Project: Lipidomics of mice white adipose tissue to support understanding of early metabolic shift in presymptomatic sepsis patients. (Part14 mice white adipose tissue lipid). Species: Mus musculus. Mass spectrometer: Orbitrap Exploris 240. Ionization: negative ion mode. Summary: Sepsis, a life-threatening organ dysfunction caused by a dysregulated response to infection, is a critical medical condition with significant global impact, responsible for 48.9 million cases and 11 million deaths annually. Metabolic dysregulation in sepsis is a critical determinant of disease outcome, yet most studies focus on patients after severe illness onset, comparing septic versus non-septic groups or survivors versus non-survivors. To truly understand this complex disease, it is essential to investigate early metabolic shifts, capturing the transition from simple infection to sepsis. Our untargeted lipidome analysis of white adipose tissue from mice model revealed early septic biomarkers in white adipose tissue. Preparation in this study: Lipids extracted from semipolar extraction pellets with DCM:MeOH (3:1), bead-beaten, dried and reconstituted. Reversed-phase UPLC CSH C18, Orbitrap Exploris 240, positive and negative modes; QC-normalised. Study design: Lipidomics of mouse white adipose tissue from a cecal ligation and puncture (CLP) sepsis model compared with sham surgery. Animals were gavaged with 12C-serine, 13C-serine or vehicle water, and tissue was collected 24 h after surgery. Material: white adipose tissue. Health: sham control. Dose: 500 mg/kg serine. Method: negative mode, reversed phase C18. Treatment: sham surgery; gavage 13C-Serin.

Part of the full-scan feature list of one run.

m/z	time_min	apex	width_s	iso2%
874.512	13.18	9.4e5	5	-
1115.210	13.18	9.0e5	6	-
1126.268	13.18	8.4e5	4	50
1125.268	13.18	7.2e5	3	-
752.559	13.18	6.6e5	7	-
754.574	13.18	5.8e5	5	-
753.562	13.18	5.5e5	4	-
201.071	13.18	3.3e5	5	-
870.498	13.18	2.5e5	4	-
877.211	13.18	2.5e5	4	-
227.494	13.18	2.4e5	5	-
889.478	13.18	2.0e5	6	-
1206.139	13.18	1.8e5	5	-
1236.148	13.18	1.8e5	8	-
880.529	13.19	8.2e5	6	-
1216.103	13.19	5.4e5	5	98
1238.140	13.19	4.6e5	5	-
1003.169	13.19	4.0e5	4	-
1213.255	13.19	3.4e5	4	-
948.516	13.19	3.3e5	6	-
1140.156	13.19	2.9e5	6	80
804.511	13.19	2.7e5	5	-
864.500	13.19	2.4e5	5	-
842.521	13.19	2.3e5	5	-
896.505	13.19	2.2e5	6	-
1226.150	13.19	2.1e5	5	74
712.609	13.19	2.1e5	3	-
926.611	13.19	1.8e5	5	-
1225.145	13.19	1.6e5	5	-
1079.187	13.20	8.5e5	6	68
942.499	13.20	6.1e5	5	-
803.105	13.20	5.9e5	7	-
804.106	13.20	5.5e5	5	-
1001.171	13.20	3.3e5	4	-
1010.488	13.20	3.2e5	5	-
828.517	13.20	3.0e5	6	-
829.528	13.20	2.8e5	6	-
858.538	13.20	2.5e5	5	-
636.557	13.20	2.4e5	5	-
807.549	13.20	2.3e5	5	-
1211.262	13.20	2.0e5	5	-
803.196	13.20	1.9e5	6	-
227.496	13.20	1.6e5	6	-
326.187	13.20	1.4e5	3	-
1086.220	13.22	6.8e5	3	-
770.650	13.22	4.9e5	4	-
868.605	13.22	4.0e5	7	-
806.105	13.22	2.6e5	3	-
760.621	13.22	2.5e5	3	-
803.516	13.22	2.4e5	5	-
1003.469	13.22	2.4e5	7	-
1153.203	13.22	2.3e5	3	-
1155.196	13.22	2.3e5	6	-
1085.218	13.23	5.1e5	4	-
780.353	13.23	4.6e5	3	-
778.356	13.23	4.1e5	3	-
782.351	13.23	1.7e5	3	-
761.578	13.24	8.3e5	5	-
842.589	13.24	6.8e5	6	-
1381.856	13.24	6.7e5	4	35
764.558	13.24	3.1e5	3	-
662.572	13.24	1.7e5	3	-
492.109	13.25	4.8e5	10	-
493.242	13.25	4.2e5	17	-
256.955	13.25	2.8e5	23	-
708.614	13.25	2.5e5	4	-
751.549	13.25	2.0e5	3	-
1449.844	13.25	1.8e5	3	-
1086.129	13.26	8.1e5	6	64
778.574	13.26	7.3e5	5	-
1085.129	13.26	6.9e5	6	-
893.155	13.26	6.1e5	8	80
911.649	13.26	3.8e5	6	-
698.586	13.26	1.6e5	3	-
979.635	13.26	1.5e5	5	-
692.583	13.27	8.0e5	5	14
820.585	13.27	6.9e5	3	-
760.570	13.27	4.8e5	5	-
682.554	13.27	4.5e5	5	36
790.597	13.27	4.1e5	5	-
709.572	13.27	2.7e5	5	-
496.103	13.27	1.6e5	21	-
861.672	13.27	1.6e5	4	-
858.669	13.28	9.2e5	5	18
817.645	13.28	7.9e5	5	18
794.570	13.28	6.9e5	5	-
1162.218	13.28	6.0e5	4	67
1161.219	13.28	5.1e5	4	-
848.637	13.28	2.8e5	5	41
377.272	13.28	1.5e5	30	-
1221.184	13.28	1.5e5	6	-
857.675	13.29	6.4e5	5	-
713.517	13.29	5.2e5	4	-
785.478	13.29	4.7e5	4	16
842.632	13.29	2.3e5	5	-
926.658	13.29	2.1e5	3	-
920.644	13.29	2.0e5	5	-
925.661	13.29	1.5e5	3	-
826.640	13.29	1.4e5	5	-
1224.179	13.29	1.3e5	6	-
794.374	13.30	7.1e5	5	69
781.506	13.30	2.6e5	4	-
949.163	13.30	2.4e5	7	86
659.481	13.30	2.4e5	3	38
804.403	13.30	1.5e5	5	-
872.682	13.31	4.7e5	4	-
494.106	13.31	4.3e5	10	-
862.654	13.31	2.2e5	3	-
870.668	13.31	2.0e5	5	-
257.819	13.31	1.7e5	21	-
760.345	13.32	2.3e5	3	110
712.609	13.32	1.8e5	5	-
255.822	13.32	1.7e5	10	-
816.613	13.32	1.5e5	10	-
747.384	13.34	1.9e5	3	-
749.382	13.34	1.6e5	4	-
908.638	13.34	1.5e5	3	-
684.313	13.34	1.3e5	3	-
688.588	13.35	1.8e5	7	-
609.557	13.36	9.1e5	5	12
626.547	13.36	4.5e5	6	-
599.529	13.36	3.3e5	5	28
691.416	13.36	1.8e5	3	-
896.637	13.36	1.7e5	10	-
677.545	13.37	9.2e5	5	12
680.544	13.37	8.8e5	4	-
602.528	13.37	3.9e5	5	47
629.547	13.37	3.1e5	4	-
914.608	13.37	2.3e5	5	-
863.644	13.37	2.1e5	4	69
931.629	13.37	1.8e5	4	-
1237.143	13.37	1.6e5	5	63
1003.628	13.37	1.5e5	5	-
941.657	13.38	7.2e5	5	-
792.612	13.38	6.6e5	5	-
1163.217	13.38	4.7e5	3	34
1161.220	13.38	4.0e5	4	-
1009.645	13.38	2.3e5	5	-
764.601	13.38	1.5e5	3	-
901.701	13.38	1.4e5	4	-
870.621	13.39	9.5e5	5	-
1230.206	13.39	3.5e5	5	61
752.640	13.39	2.8e5	4	-
1229.206	13.39	2.7e5	5	-
769.508	13.39	2.5e5	3	-
914.549	13.39	2.3e5	4	-
1153.188	13.39	1.9e5	5	-
953.123	13.39	1.9e5	5	74
1063.136	13.39	1.8e5	5	69
860.597	13.39	1.7e5	6	-
805.483	13.39	1.6e5	3	-
1223.183	13.39	1.5e5	7	-
1062.139	13.39	1.4e5	5	-
1151.189	13.39	1.4e5	5	-
494.244	13.39	1.4e5	9	-
938.610	13.39	1.4e5	4	-
846.561	13.40	6.3e5	4	14
847.657	13.40	5.9e5	3	20
935.111	13.40	5.3e5	5	91
221.025	13.40	5.1e5	21	-
743.615	13.40	5.0e5	4	-
1139.153	13.40	3.8e5	5	105
742.612	13.40	1.9e5	3	-
908.533	13.40	1.7e5	5	-
1290.170	13.40	1.5e5	7	-
1236.145	13.40	1.3e5	11	-
802.575	13.41	5.9e5	5	31
868.606	13.41	3.8e5	5	-
722.555	13.41	3.4e5	4	-
720.613	13.41	2.6e5	4	-
808.585	13.41	2.4e5	5	-
786.361	13.42	4.2e5	4	100
830.591	13.42	2.3e5	6	-
788.601	13.42	1.8e5	3	-
229.874	13.42	1.6e5	21	-
745.137	13.42	1.5e5	5	-
1019.221	13.42	1.4e5	3	-
910.654	13.43	4.2e5	5	-
715.533	13.43	2.3e5	4	-
796.390	13.43	1.9e5	4	-
492.361	13.43	1.8e5	45	-
1020.220	13.43	1.5e5	3	-
995.259	13.44	5.1e5	3	82
613.486	13.44	4.0e5	3	-
681.473	13.44	3.8e5	4	-
688.308	13.44	3.5e5	4	-
685.447	13.44	2.7e5	4	-
696.341	13.44	2.7e5	4	-
889.701	13.44	2.3e5	4	-
209.834	13.44	1.3e5	19	-
725.605	13.46	7.1e5	5	-
890.639	13.46	5.3e5	3	-
818.627	13.46	4.4e5	10	-
763.456	13.46	2.1e5	4	-
787.472	13.46	2.0e5	3	87
751.498	13.46	1.9e5	3	-
802.640	13.46	1.8e5	4	-
695.577	13.46	1.6e5	3	-
761.457	13.47	3.8e5	3	-
725.481	13.47	2.7e5	4	-
735.510	13.47	1.5e5	3	-
1003.169	13.48	8.0e5	4	50
1002.172	13.48	6.9e5	3	-
1001.171	13.48	6.5e5	4	-
624.557	13.48	3.3e5	4	-
1110.117	13.48	1.7e5	3	-
1032.187	13.48	1.4e5	3	-
906.681	13.48	1.4e5	3	-
796.588	13.49	7.7e5	5	-
702.544	13.49	5.8e5	4	-
864.578	13.49	3.8e5	5	-
310.931	13.49	3.5e5	10	-
378.918	13.49	3.1e5	10	-
616.224	13.49	2.1e5	20	-
1011.132	13.49	2.0e5	5	-
921.150	13.49	1.7e5	7	-
922.150	13.49	1.6e5	3	-
626.253	13.49	1.6e5	18	-
1033.181	13.49	1.6e5	3	-
1010.132	13.49	1.4e5	3	-
446.905	13.49	1.3e5	9	-
248.960	13.50	8.6e5	9	-
764.601	13.50	7.7e5	5	-
242.943	13.50	5.3e5	21	-
491.359	13.50	4.8e5	23	-
1099.185	13.50	3.4e5	4	-
813.581	13.50	2.6e5	3	-
440.888	13.50	2.6e5	8	-
1101.180	13.50	2.0e5	5	66
288.936	13.50	2.0e5	21	-
739.497	13.50	1.9e5	3	-
508.875	13.50	1.9e5	7	-
371.901	13.50	1.7e5	9	-
514.893	13.50	1.3e5	8	-
614.528	13.50	1.3e5	3	-
713.605	13.51	6.9e5	4	17
839.661	13.51	6.7e5	3	34
738.625	13.51	4.7e5	6	-
728.596	13.51	2.9e5	4	-
225.897	13.51	2.9e5	12	-
343.994	13.51	2.0e5	21	-
755.615	13.51	1.6e5	6	-
868.646	13.51	1.6e5	3	-
316.948	13.51	1.5e5	9	-
775.473	13.51	1.5e5	4	-
346.881	13.51	1.4e5	10	-
710.330	13.52	9.8e5	5	104
634.577	13.52	8.0e5	3	-
608.561	13.52	5.8e5	4	-
757.505	13.52	4.2e5	4	-
779.500	13.52	4.0e5	4	-
714.324	13.52	3.9e5	5	-
780.403	13.52	3.3e5	3	-
1180.176	13.52	3.3e5	6	-
736.570	13.52	2.7e5	6	-
806.612	13.52	2.7e5	6	-
753.484	13.52	2.5e5	3	-
848.579	13.52	2.3e5	5	-
688.520	13.52	2.3e5	3	-
226.966	13.52	2.2e5	8	-
205.988	13.52	2.1e5	18	-
845.675	13.52	2.0e5	3	-
820.629	13.52	2.0e5	5	-
829.632	13.52	1.9e5	3	-
461.116	13.52	1.8e5	3	-
830.632	13.52	1.8e5	3	-
941.205	13.52	1.7e5	4	-
1265.229	13.52	1.7e5	5	-
908.646	13.52	1.6e5	3	-
1025.253	13.52	1.5e5	6	-
795.419	13.52	1.4e5	3	-
743.138	13.53	9.7e5	3	55
770.374	13.53	8.3e5	5	67
593.122	13.53	8.2e5	4	40
689.517	13.53	7.3e5	5	-
1019.221	13.53	7.1e5	3	81
720.359	13.53	6.9e5	5	64
769.471	13.53	6.4e5	3	29
759.442	13.53	5.9e5	3	77
639.502	13.53	5.4e5	5	-
311.169	13.53	5.2e5	12	-
761.479	13.53	4.8e5	5	-
712.609	13.53	4.7e5	5	-
752.640	13.53	4.5e5	4	-
711.463	13.53	4.1e5	5	-
833.189	13.53	3.9e5	3	-
707.488	13.53	3.8e5	5	-
668.583	13.53	3.7e5	4	-
694.599	13.53	3.6e5	6	-
339.199	13.53	3.4e5	12	-
239.949	13.53	3.4e5	6	-
743.455	13.53	3.3e5	4	-
221.842	13.53	3.3e5	22	-
762.585	13.53	3.2e5	5	-
884.637	13.53	3.2e5	5	-
733.427	13.53	3.1e5	4	85
684.570	13.53	3.0e5	4	-
685.573	13.53	2.9e5	4	-
658.554	13.53	2.6e5	4	-
702.581	13.53	2.5e5	4	-
297.153	13.53	2.4e5	8	-
308.908	13.53	2.4e5	4	-
711.589	13.53	2.3e5	5	-
729.600	13.53	2.3e5	6	-
719.595	13.53	2.2e5	3	-
835.188	13.53	2.1e5	3	-
768.596	13.53	1.9e5	3	-
667.545	13.53	1.9e5	3	-
942.205	13.53	1.7e5	3	-
239.903	13.53	1.6e5	11	-
599.527	13.53	1.4e5	3	-
294.953	13.53	1.4e5	9	-
795.568	13.53	1.4e5	4	-
265.148	13.53	1.3e5	5	-
249.978	13.54	7.4e5	184	-
421.226	13.54	5.6e5	5	-
219.845	13.54	5.5e5	21	-
502.137	13.54	5.2e5	21	63
325.184	13.54	4.9e5	36	-
864.533	13.54	4.8e5	3	-
743.615	13.54	4.6e5	4	-
215.868	13.54	4.5e5	10	-
797.590	13.54	4.3e5	8	-
724.608	13.54	3.8e5	3	-
205.840	13.54	3.1e5	12	-
207.837	13.54	2.8e5	20	-
858.517	13.54	2.8e5	4	-
217.865	13.54	2.8e5	5	-
742.610	13.54	2.7e5	4	-
512.166	13.54	2.4e5	5	-
926.505	13.54	2.4e5	4	-
741.601	13.54	2.4e5	3	-
987.476	13.54	2.0e5	3	-
231.917	13.54	1.7e5	9	-
263.889	13.54	1.5e5	21	-
656.492	13.54	1.5e5	3	-
618.221	13.54	1.5e5	12	-
784.586	13.54	1.4e5	3	-
758.570	13.55	5.3e5	5	-
794.611	13.55	5.2e5	5	-
716.597	13.55	4.6e5	3	-
814.641	13.55	3.8e5	4	-
786.360	13.55	3.3e5	3	-
788.358	13.55	3.3e5	3	-
714.579	13.55	2.9e5	3	-
229.920	13.55	2.6e5	19	-
796.389	13.55	2.4e5	3	-
792.597	13.55	2.1e5	4	-
786.518	13.55	1.9e5	3	-
949.163	13.55	1.8e5	6	-
715.532	13.55	1.6e5	3	-
813.535	13.55	1.6e5	3	-
277.184	13.55	1.4e5	5	-
241.946	13.55	1.4e5	10	-
1130.172	13.56	8.7e5	3	-
1128.174	13.56	6.9e5	3	-
916.709	13.56	5.8e5	4	-
776.601	13.56	5.6e5	3	-
1080.188	13.56	4.8e5	4	-
1118.143	13.56	4.2e5	3	-
727.629	13.56	3.8e5	4	-
961.672	13.56	2.1e5	3	-
1138.203	13.57	4.0e5	3	-
1109.249	13.57	4.0e5	3	-
846.670	13.57	2.5e5	5	-
676.588	13.57	2.1e5	3	-
847.645	13.58	9.1e5	5	50
993.650	13.58	8.6e5	5	-
934.652	13.58	5.4e5	5	34
1055.620	13.58	4.2e5	4	-
915.632	13.58	3.5e5	5	-
942.648	13.58	3.2e5	5	-
1070.584	13.58	2.4e5	5	-
1123.606	13.58	2.4e5	3	-
941.633	13.58	2.2e5	4	-
1073.164	13.58	2.0e5	7	-
851.615	13.58	1.5e5	9	-
549.524	13.58	1.5e5	4	-
704.558	13.58	1.4e5	4	-
1254.148	13.59	8.8e5	6	-
822.600	13.59	8.3e5	5	-
987.632	13.59	7.5e5	5	-
1324.188	13.59	4.5e5	4	-
1314.158	13.59	3.8e5	4	-
898.698	13.59	3.3e5	3	-
1258.144	13.59	2.6e5	6	-
909.636	13.59	2.4e5	5	-
894.621	13.59	2.4e5	3	-
227.492	13.59	2.2e5	5	-
983.617	13.59	1.7e5	5	-
1025.236	13.59	1.5e5	5	-
740.640	13.59	1.4e5	6	-
1200.284	13.61	6.9e5	3	48
1199.287	13.61	5.6e5	3	-
203.074	13.61	4.9e5	5	-
1322.186	13.61	4.4e5	3	-
877.215	13.61	4.2e5	4	-
1002.596	13.61	3.3e5	5	-
201.071	13.61	2.9e5	6	-
1061.635	13.61	2.9e5	5	-
